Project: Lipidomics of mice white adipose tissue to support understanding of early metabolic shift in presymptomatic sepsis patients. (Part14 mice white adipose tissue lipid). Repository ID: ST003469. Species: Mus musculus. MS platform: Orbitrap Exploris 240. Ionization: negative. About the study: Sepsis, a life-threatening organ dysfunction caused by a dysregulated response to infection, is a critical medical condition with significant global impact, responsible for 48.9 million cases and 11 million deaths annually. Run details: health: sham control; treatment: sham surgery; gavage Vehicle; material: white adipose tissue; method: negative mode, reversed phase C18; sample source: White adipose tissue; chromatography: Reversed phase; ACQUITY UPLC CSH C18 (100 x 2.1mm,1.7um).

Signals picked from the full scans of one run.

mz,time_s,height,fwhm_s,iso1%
1414.226,891,4.9e5,3,119
1424.251,891,4.3e5,3,109
1405.207,891,2.6e5,3,-
876.145,891,8.1e5,5,87
803.105,891,6.7e5,7,-
1286.195,891,5.7e5,10,-
1406.195,891,4.3e5,3,93
1405.326,891,4.2e5,3,131
1255.219,891,3.0e5,8,54
894.155,891,2.9e5,9,-
1334.364,891,2.9e5,3,82
1085.128,892,1.5e6,6,109
1177.178,892,1.4e6,5,68
1025.162,892,1.2e6,7,-
1175.179,892,1.0e6,6,106
1029.159,892,3.8e5,9,-
1203.173,892,2.3e5,5,87
1373.148,892,2.3e5,5,53
1027.161,893,1.1e6,7,-
1439.192,893,8.4e5,22,123
1455.319,893,5.3e5,4,140
995.076,893,2.7e5,7,90
240.058,894,9.0e5,4,7
298.047,894,8.3e5,4,-
241.056,894,8.2e5,4,-
951.233,894,7.0e5,4,85
1488.286,894,6.1e5,11,135
1025.252,894,6.0e5,4,90
1247.306,894,5.9e5,3,-
299.043,894,5.8e5,3,15
1322.328,894,4.4e5,5,95
878.214,894,3.3e5,6,-
1321.328,894,3.3e5,4,-
1100.273,894,2.7e5,6,-
937.110,894,2.3e5,23,-
1404.235,895,2.4e5,16,-
694.635,896,6.2e5,4,53
1375.246,898,3.7e5,9,86
1451.262,898,3.0e5,9,143
1223.228,898,2.8e5,5,114
1436.208,898,2.6e5,9,95
1225.226,899,4.6e5,5,81
1301.244,899,3.8e5,5,119
1241.277,899,2.9e5,4,85
1165.260,899,2.8e5,4,72
461.116,900,6.7e5,6,38
507.121,900,2.3e5,13,42
1382.221,900,4.1e5,22,71
1372.197,900,3.3e5,3,-
743.139,904,2.1e6,8,65
1381.222,904,4.3e5,41,-
1277.301,905,7.8e5,7,113
240.058,905,5.4e5,5,7
241.056,905,4.8e5,4,-
1487.290,905,4.0e5,11,-
965.194,905,3.9e5,15,85
299.043,905,2.7e5,4,-
1247.309,905,2.3e5,5,109
224.027,906,2.3e6,3,9
297.047,906,2.1e6,4,-
225.025,906,1.7e6,4,-
1322.329,906,5.8e5,3,100
1026.253,906,4.8e5,4,72
1025.253,906,4.4e5,4,-
1321.329,906,4.3e5,4,-
298.047,906,4.1e5,4,-
1099.273,906,3.5e5,4,110
952.234,906,2.9e5,5,-
1396.351,906,2.8e5,5,105
1492.286,906,2.6e5,11,49
1447.965,914,6.2e5,5,84
1427.319,915,2.7e5,9,132
1099.272,916,2.7e5,5,98
298.047,916,2.6e5,4,-
313.078,916,2.0e6,4,22
224.027,916,1.5e6,4,8
297.047,916,1.1e6,4,-
225.025,916,1.1e6,4,-
1025.163,916,5.5e5,5,95
240.059,916,3.8e5,5,9
241.056,916,3.1e5,4,-
224.027,926,9.4e5,4,7
297.047,926,7.4e5,4,-
225.025,926,7.1e5,4,-
314.078,926,2.9e5,5,-
1473.269,926,2.3e5,29,-
240.059,926,2.3e5,5,-
1471.272,927,3.4e5,30,-
1449.980,928,2.5e5,5,81
1470.274,930,2.9e5,17,-
1472.270,930,3.1e5,40,-
224.027,936,5.5e5,4,7
297.047,936,5.0e5,4,-
225.025,936,4.1e5,4,-
223.028,945,2.5e6,4,-
297.047,945,3.4e5,4,-
224.027,945,3.3e5,4,9
225.025,945,2.5e5,4,-
223.028,953,1.8e6,5,-
224.027,953,2.4e5,4,-
207.837,972,2.6e5,6,-
205.840,972,2.4e5,6,-
205.840,986,2.4e5,92,-
557.834,1055,2.7e5,7,-
557.834,1100,2.7e5,5,-
557.834,1129,6.2e5,2,-
502.138,1129,2.7e5,207,-
557.834,1145,3.5e5,3,-
261.892,1151,3.4e5,211,-
557.833,1168,5.6e5,2,-
557.834,1197,3.3e5,3,-
557.833,1213,4.3e5,3,-
557.834,1217,3.1e5,3,-
306.919,1219,3.4e5,192,-
557.834,1223,3.0e5,3,-
557.834,1227,3.9e5,2,-
557.834,1236,3.2e5,3,18
557.834,1245,2.4e5,7,-
557.834,1251,2.8e5,3,-
238.932,1252,3.2e5,186,-
578.869,1260,2.7e5,33,-
510.881,1260,2.5e5,85,-
235.926,1260,1.1e6,11,-
249.978,1260,6.9e5,107,7
371.901,1260,5.2e5,9,-
439.888,1260,4.5e5,8,-
507.876,1260,3.1e5,7,-
239.949,1260,2.6e5,5,-
343.995,1260,2.5e5,14,-
420.841,1260,2.4e5,12,-
202.079,1261,8.9e5,10,13
203.087,1261,3.1e5,8,-
498.916,1261,3.0e5,7,30
854.829,1261,2.9e5,6,18
643.850,1261,2.9e5,7,-
711.838,1261,2.6e5,6,-
248.960,1262,2.0e6,8,7
316.948,1262,1.8e6,8,6
384.935,1262,1.3e6,7,9
452.922,1262,1.2e6,7,9
362.941,1262,1.2e6,7,15
520.910,1262,1.1e6,7,12
588.897,1262,1.1e6,6,11
656.885,1262,7.9e5,7,10
724.872,1262,5.9e5,5,12
792.859,1262,4.2e5,6,-
604.871,1262,4.1e5,5,-
566.903,1262,4.1e5,6,19
786.842,1262,4.0e5,5,21
672.859,1262,4.0e5,5,-
430.928,1262,3.8e5,7,19
740.846,1262,3.8e5,5,-
536.884,1262,3.7e5,6,-
634.890,1262,3.5e5,6,25
702.877,1262,2.9e5,5,21
468.897,1262,2.8e5,6,-
860.847,1262,2.7e5,5,-
808.834,1262,2.5e5,5,-
876.821,1262,2.5e5,4,34
294.953,1262,8.8e5,8,16
226.966,1262,8.7e5,10,16
378.918,1262,7.3e5,12,-
650.867,1262,4.3e5,7,-
718.854,1262,4.1e5,7,18
582.880,1263,5.4e5,7,16
514.893,1264,5.1e5,8,10
446.905,1264,4.1e5,9,9
310.931,1265,4.5e5,16,-
508.876,1272,3.0e5,18,9
